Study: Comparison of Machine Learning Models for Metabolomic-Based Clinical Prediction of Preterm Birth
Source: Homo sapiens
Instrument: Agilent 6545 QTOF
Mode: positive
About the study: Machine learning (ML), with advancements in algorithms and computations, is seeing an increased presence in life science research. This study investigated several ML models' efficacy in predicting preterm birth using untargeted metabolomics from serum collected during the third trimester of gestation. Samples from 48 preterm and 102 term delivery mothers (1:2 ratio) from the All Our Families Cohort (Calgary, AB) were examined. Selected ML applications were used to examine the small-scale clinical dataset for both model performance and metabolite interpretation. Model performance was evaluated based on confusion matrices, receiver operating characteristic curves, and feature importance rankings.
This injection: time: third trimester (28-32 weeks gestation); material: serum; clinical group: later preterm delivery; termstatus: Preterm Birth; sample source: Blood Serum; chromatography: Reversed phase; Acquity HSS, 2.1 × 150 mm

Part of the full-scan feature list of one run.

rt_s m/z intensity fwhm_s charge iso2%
471 122.964 8.0e2 52 - -
472 286.273 1.7e3 7 - -
472 601.365 1.1e3 10 - -
472 178.159 7.4e2 5 - -
472 251.124 3.0e3 5 1 -
472 200.165 1.5e3 4 - -
472 393.187 1.4e3 4 - -
472 250.114 9.3e2 4 - -
472 579.853 7.4e2 10 - -
473 579.363 1.7e3 11 - -
473 411.198 1.5e3 4 - -
473 623.389 1.1e3 11 1 -
473 448.293 9.7e2 13 - -
473 601.866 7.4e2 8 - -
473 535.337 2.7e3 11 - -
473 223.063 1.4e3 4 - -
473 337.160 1.2e3 5 - -
473 381.187 8.0e2 4 - -
474 557.338 1.6e3 10 2 -
474 513.814 1.1e3 8 - -
474 261.145 9.3e2 14 - -
474 140.014 7.1e2 3 - -
474 403.265 4.9e3 11 1 -
474 61.007 9.1e2 26 - -
474 535.827 1.1e3 10 - -
474 536.342 7.0e2 11 - -
475 491.313 3.8e3 10 - -
475 513.312 2.2e3 10 1 -
475 322.200 1.6e3 3 1 -
475 491.800 1.2e3 10 - -
475 447.289 5.2e3 11 - -
475 443.231 1.4e3 3 1 -
476 295.150 1.3e3 8 - -
476 492.318 7.4e2 11 - -
477 315.213 1.6e3 6 1 -
477 469.286 2.2e3 11 2 -
477 302.267 2.1e3 4 1 -
477 309.016 7.5e2 4 - -
477 633.253 7.3e2 4 - -
477 179.014 2.9e3 4 2 -
477 359.239 2.8e3 8 1 -
477 158.519 1.8e3 4 2 -
477 150.513 1.6e3 5 - -
477 328.150 1.5e3 3 - -
477 162.038 1.4e3 5 - -
477 180.011 1.4e3 4 - -
477 447.775 9.7e2 10 - -
477 175.024 9.6e2 5 - -
477 259.533 9.3e2 2 - -
478 150.016 5.0e3 4 - -
478 347.040 2.8e3 3 2 -
478 129.001 2.6e3 4 - -
478 459.068 1.4e3 4 1 -
478 171.026 1.0e3 5 - -
478 236.074 8.9e2 6 - -
478 239.020 8.2e2 3 - -
478 321.166 5.3e3 3 1 -
478 219.047 3.8e3 4 1 -
478 180.963 3.0e3 4 - -
478 413.136 2.0e3 8 1 -
478 319.989 9.2e2 4 - -
478 178.013 2.7e3 5 2 -
479 292.187 2.6e3 4 1 -
479 321.107 1.1e3 3 2 -
479 270.205 8.0e2 3 - -
479 249.109 7.6e2 5 - -
479 385.221 4.0e3 4 1 -
479 250.060 2.2e3 3 - -
479 402.247 7.3e2 5 - -
479 225.196 3.8e3 4 1 -
480 286.273 4.4e3 4 1 -
480 247.177 1.4e3 4 - -
480 172.170 4.0e3 4 1 -
480 425.260 1.8e3 11 2 -
481 294.203 1.0e3 4 - -
481 128.951 2.0e3 87 - -
482 251.161 1.2e3 5 - -
482 205.119 8.5e2 4 - -
482 273.145 1.2e3 6 - -
483 249.145 1.6e3 11 - -
484 125.986 3.5e3 130 - -
484 247.129 1.7e3 5 - -
484 96.960 1.0e3 86 - -
484 225.148 7.6e2 4 - -
485 101.950 1.8e3 51 - -
485 332.182 1.5e3 4 - -
485 275.184 8.2e2 4 - -
486 289.140 2.8e3 4 1 -
486 209.153 1.8e3 5 - -
486 275.161 1.8e3 6 1 -
486 353.191 9.5e2 5 - -
486 461.270 7.7e2 9 - -
487 307.187 2.7e3 3 1 -
487 391.208 1.1e3 4 - -
487 417.244 8.7e2 8 - -
487 221.151 3.0e3 4 1 -
487 232.601 2.4e3 4 - -
487 404.195 8.1e2 3 2 -
487 402.247 4.0e3 3 1 -
487 469.173 1.5e3 4 1 -
487 423.177 1.3e3 3 - -
487 293.171 1.2e3 22 - -
487 492.179 1.0e3 4 - -
487 486.163 8.4e2 4 - -
487 254.084 7.3e2 7 - -
488 330.166 1.1e3 5 - -
488 425.213 2.0e3 4 1 -
489 347.218 9.0e2 6 - -
489 305.171 8.4e2 12 - -
489 286.273 2.9e3 4 1 -
489 265.104 2.6e3 4 1 -
489 271.130 9.5e2 4 - -
490 325.161 1.2e3 14 - -
490 233.114 1.4e3 4 - -
490 652.399 7.1e2 11 2 -
490 630.385 8.1e2 11 - -
491 299.182 5.7e3 3 1 -
491 337.161 1.5e3 7 1 -
492 393.187 2.4e3 3 1 -
492 140.067 1.5e3 16 - -
492 157.083 1.2e3 132 - -
492 183.069 9.5e2 4 - -
492 265.149 2.9e3 4 2 -
492 285.064 1.7e3 4 - -
492 302.304 1.6e3 4 - -
492 488.267 1.3e3 3 - -
492 257.070 1.2e3 4 - -
492 397.182 1.1e3 3 - -
492 383.174 1.0e3 3 - -
492 224.095 9.9e2 4 - -
492 259.128 8.5e2 3 - -
492 373.218 8.4e2 4 - -
492 365.192 7.5e2 11 - -
492 432.309 5.5e3 3 1 -
492 353.156 5.0e3 4 1 -
492 244.637 3.0e3 4 2 -
492 494.283 1.8e3 3 1 -
492 608.372 1.1e3 11 - -
492 379.207 1.0e3 4 - -
492 230.112 9.7e2 5 - -
493 219.135 1.4e3 4 - -
493 347.265 1.2e3 3 - -
493 179.143 1.9e3 3 - -
494 437.177 5.3e3 3 1 -
494 265.176 1.1e3 8 - -
494 421.181 1.0e3 4 - -
494 299.146 3.5e3 4 1 -
494 586.359 1.3e3 10 1 -
494 608.874 8.4e2 9 2 -
494 215.103 8.2e2 4 - -
495 253.140 2.2e3 4 1 -
495 343.208 2.2e3 4 1 -
495 275.122 1.4e3 5 - -
495 233.151 1.3e3 6 - -
495 176.143 1.0e3 4 - -
495 586.861 8.1e2 12 2 -
495 564.346 1.5e3 9 2 -
495 213.148 1.2e3 4 - -
495 155.570 1.0e3 4 - -
495 418.252 7.2e2 14 2 -
496 387.179 3.6e3 4 1 -
496 425.134 2.0e3 3 1 -
496 240.120 1.1e3 4 - -
496 404.205 2.5e3 3 - -
496 316.187 1.1e3 3 - -
496 307.150 9.4e2 12 - -
496 196.591 7.5e2 3 - -
497 189.090 1.0e3 4 - -
497 542.333 1.6e3 11 2 -
497 207.135 1.2e3 4 - -
497 147.030 1.1e3 130 - -
497 777.379 7.5e2 3 - -
498 295.150 1.3e3 8 - -
498 347.180 9.8e2 5 - -
498 291.205 9.0e2 3 - -
498 262.177 3.4e3 4 - -
498 303.216 2.4e3 4 1 -
498 520.822 9.6e2 10 2 -
498 335.182 3.5e3 5 1 -
498 285.205 2.5e3 4 1 -
498 259.129 1.3e3 8 - -
498 349.161 8.2e2 10 - -
499 191.598 1.0e3 4 - -
499 171.085 8.7e2 4 - -
499 520.320 1.6e3 11 - -
499 374.226 9.5e2 8 - -
500 126.075 8.2e2 3 - -
500 198.185 3.3e3 3 - -
500 498.307 1.7e3 10 - -
500 280.188 1.1e3 6 - -
501 681.435 9.6e2 16 - -
501 393.187 3.1e3 3 1 -
501 437.177 2.4e3 4 1 -
502 309.130 5.6e3 4 - -
502 476.294 1.5e3 11 2 -
502 498.809 1.0e3 9 2 -
502 396.239 8.4e2 14 - -
502 279.192 1.2e3 10 - -
502 637.410 1.7e3 13 1 -
503 470.168 1.1e3 4 - -
